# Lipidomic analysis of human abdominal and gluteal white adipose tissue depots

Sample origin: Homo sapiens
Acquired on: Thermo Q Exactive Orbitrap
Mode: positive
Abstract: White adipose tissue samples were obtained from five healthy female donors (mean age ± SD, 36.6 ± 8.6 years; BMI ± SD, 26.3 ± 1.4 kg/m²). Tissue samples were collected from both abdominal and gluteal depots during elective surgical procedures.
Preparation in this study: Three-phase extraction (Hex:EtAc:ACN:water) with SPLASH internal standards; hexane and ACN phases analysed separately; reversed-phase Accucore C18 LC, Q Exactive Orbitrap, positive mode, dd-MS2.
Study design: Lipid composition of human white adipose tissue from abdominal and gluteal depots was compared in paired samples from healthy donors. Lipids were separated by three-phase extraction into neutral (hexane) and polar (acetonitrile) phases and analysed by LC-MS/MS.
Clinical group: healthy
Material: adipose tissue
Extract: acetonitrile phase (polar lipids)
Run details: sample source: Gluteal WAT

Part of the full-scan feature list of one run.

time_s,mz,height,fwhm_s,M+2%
252,428.374,2.5e5,13,-
252,440.315,2.3e5,11,-
252,341.306,1.9e5,27,-
252,313.366,1.4e5,190,-
252,644.496,6.5e4,99,-
252,434.781,5.4e4,46,-
252,442.126,4.8e4,40,-
252,494.830,4.8e4,40,-
252,618.350,4.6e4,24,-
255,667.480,5.0e5,13,-
255,518.370,9.4e4,29,-
255,546.401,7.2e4,77,-
257,400.182,1.3e5,205,-
257,270.316,1.2e5,72,-
257,317.115,6.1e4,59,-
257,370.369,5.6e4,37,-
260,376.319,4.8e5,11,-
260,354.337,4.2e5,11,-
260,336.327,2.4e5,13,-
260,326.306,2.4e5,11,-
260,385.379,2.2e5,16,-
260,385.275,1.4e5,144,-
260,374.364,8.7e4,11,-
260,368.220,7.9e4,101,-
260,388.394,6.0e4,11,-
263,342.301,5.5e4,67,-
265,559.255,3.3e5,11,-
265,423.432,3.0e5,8,-
265,802.523,2.1e5,8,-
265,427.390,2.0e5,11,-
265,324.218,1.5e5,366,-
265,572.847,5.1e4,19,-
268,686.497,4.5e4,16,-
273,282.280,2.4e5,27,-
273,788.508,1.6e5,11,-
273,461.830,7.1e4,107,-
273,391.830,6.4e4,130,-
273,490.375,5.1e4,21,-
276,734.497,3.2e5,11,-
276,546.354,3.0e5,11,-
276,434.320,1.8e5,11,-
276,314.306,9.7e4,19,-
279,458.421,3.5e5,11,-
279,363.293,3.2e5,120,-
279,270.280,3.0e5,16,-
279,393.290,1.4e5,16,-
279,1008.742,8.7e4,13,-
279,385.235,8.1e4,96,-
279,804.502,6.4e4,21,-
279,519.713,5.4e4,24,-
281,491.375,5.7e5,13,-
281,347.316,4.2e5,11,-
281,400.379,3.0e5,19,-
281,306.852,1.9e5,505,-
281,384.311,1.7e5,13,-
281,964.716,1.3e5,13,-
281,398.327,9.5e4,13,-
281,421.336,9.4e4,194,-
284,1146.698,2.7e5,8,-
284,259.170,2.3e5,13,-
284,598.488,1.1e5,16,-
284,712.454,1.0e5,13,-
284,545.462,5.2e4,72,-
284,384.348,5.0e4,13,-
284,476.359,4.9e4,21,-
287,469.363,3.7e5,13,-
287,920.690,1.3e5,16,-
287,581.401,7.7e4,11,-
287,488.359,4.5e4,37,-
289,499.484,3.4e5,11,-
289,303.290,2.8e5,11,-
289,447.349,2.7e5,13,-
289,392.266,2.5e5,371,-
289,876.663,2.3e5,13,-
289,325.272,1.4e5,13,-
289,554.463,1.3e5,19,-
289,412.416,6.1e4,13,-
289,516.392,5.0e4,19,-
292,658.489,5.0e5,8,-
292,449.304,4.9e5,8,-
292,409.312,2.0e5,16,-
292,577.746,1.1e5,35,-
292,592.420,9.2e4,37,-
292,420.297,6.4e4,80,-
292,521.850,4.9e4,19,-
295,832.637,2.4e5,16,-
295,520.363,1.8e5,13,-
295,835.587,9.3e4,50,-
295,353.269,6.4e4,48,-
295,311.295,5.1e4,13,-
297,334.311,4.2e5,8,-
297,548.395,2.7e5,21,-
297,563.070,2.2e5,16,-
297,510.437,1.5e5,19,-
297,414.868,9.2e4,264,-
297,513.418,5.8e4,27,-
297,442.792,5.5e4,16,-
300,830.554,3.2e5,13,-
300,788.611,3.0e5,13,-
300,533.719,2.4e5,35,-
300,813.575,1.7e5,19,-
300,363.253,1.1e5,66,-
300,356.279,9.1e4,50,-
300,399.359,8.0e4,16,-
303,340.394,4.9e5,66,-
303,744.585,2.9e5,13,-
303,519.044,2.6e5,16,-
303,792.063,2.2e5,19,-
303,466.411,1.3e5,27,-
303,341.233,4.4e4,85,-
305,769.548,3.7e5,27,-
305,532.401,2.9e5,11,-
305,379.236,2.8e5,27,-
305,431.385,2.8e5,13,-
305,408.309,2.7e5,35,-
305,504.703,1.1e5,56,-
305,492.885,1.1e5,347,-
305,515.211,9.0e4,16,-
305,464.214,6.9e4,11,-
305,270.215,4.7e4,40,-
308,700.558,3.6e5,13,-
308,447.223,1.4e5,24,-
308,477.098,7.2e4,101,-
308,499.185,7.0e4,11,-
308,337.217,5.5e4,29,-
311,377.269,5.8e4,13,-
311,257.137,5.4e4,11,-
313,720.341,5.2e5,11,-
313,444.442,4.1e5,26,-
313,656.532,3.9e5,13,-
313,510.393,1.3e5,13,-
313,678.472,9.7e4,13,-
313,312.254,6.8e4,366,-
313,490.376,5.5e4,13,-
316,466.330,4.1e5,11,-
316,386.400,2.3e5,11,-
316,317.305,1.2e5,45,-
316,395.389,8.8e4,29,-
316,359.205,7.4e4,341,-
316,374.064,6.1e4,93,-
318,448.322,4.7e5,11,-
318,612.506,4.0e5,11,-
318,564.395,1.7e5,11,-
321,565.405,5.7e5,16,-
321,759.570,1.4e5,13,-
321,546.401,1.2e5,13,-
321,518.406,8.5e4,66,-
321,334.876,6.3e4,115,-
321,342.374,5.8e4,24,-
321,410.276,5.8e4,19,-
324,307.857,7.8e4,341,-
326,483.345,3.8e5,11,-
326,584.454,3.3e5,11,-
326,568.479,3.2e5,13,-
326,560.873,7.7e4,115,-
326,308.280,5.8e4,24,-
329,401.342,4.5e5,13,-
329,566.410,3.3e5,19,-
329,568.428,3.1e5,11,-
329,481.874,2.4e5,24,-
329,1168.854,9.8e4,21,-
329,372.067,6.6e4,123,-
329,598.445,6.0e4,42,-
329,338.342,5.5e4,16,-
332,524.453,4.0e5,11,-
332,503.888,3.3e5,45,-
332,1124.826,1.3e5,37,-
332,798.596,1.2e5,11,-
332,414.184,1.1e5,366,-
337,450.359,2.9e5,48,-
337,1080.800,2.3e5,16,-
337,773.484,1.1e5,109,-
337,480.370,7.1e4,18,-
340,480.427,3.5e5,13,-
340,1036.774,2.6e5,21,-
340,261.149,2.4e5,13,-
340,474.380,1.4e5,66,-
340,561.365,8.9e4,248,-
340,269.248,7.2e4,128,-
340,453.399,5.4e4,13,-
342,788.545,5.2e5,21,-
342,840.657,4.1e5,11,-
342,266.173,3.7e5,13,-
342,816.573,3.6e5,34,-
342,830.555,3.0e5,8,-
342,812.543,2.9e5,8,-
342,343.132,2.1e5,16,-
342,425.135,1.8e5,45,-
342,310.311,1.6e5,11,-
342,814.560,1.5e5,35,-
342,439.151,1.5e5,29,-
342,385.179,1.2e5,144,-
342,365.278,1.1e5,16,-
342,493.123,1.1e5,216,-
342,804.502,1.1e5,77,-
342,272.945,9.7e4,315,-
342,288.254,8.8e4,130,-
342,507.367,8.4e4,16,-
342,257.100,8.1e4,24,-
342,287.149,8.1e4,59,-
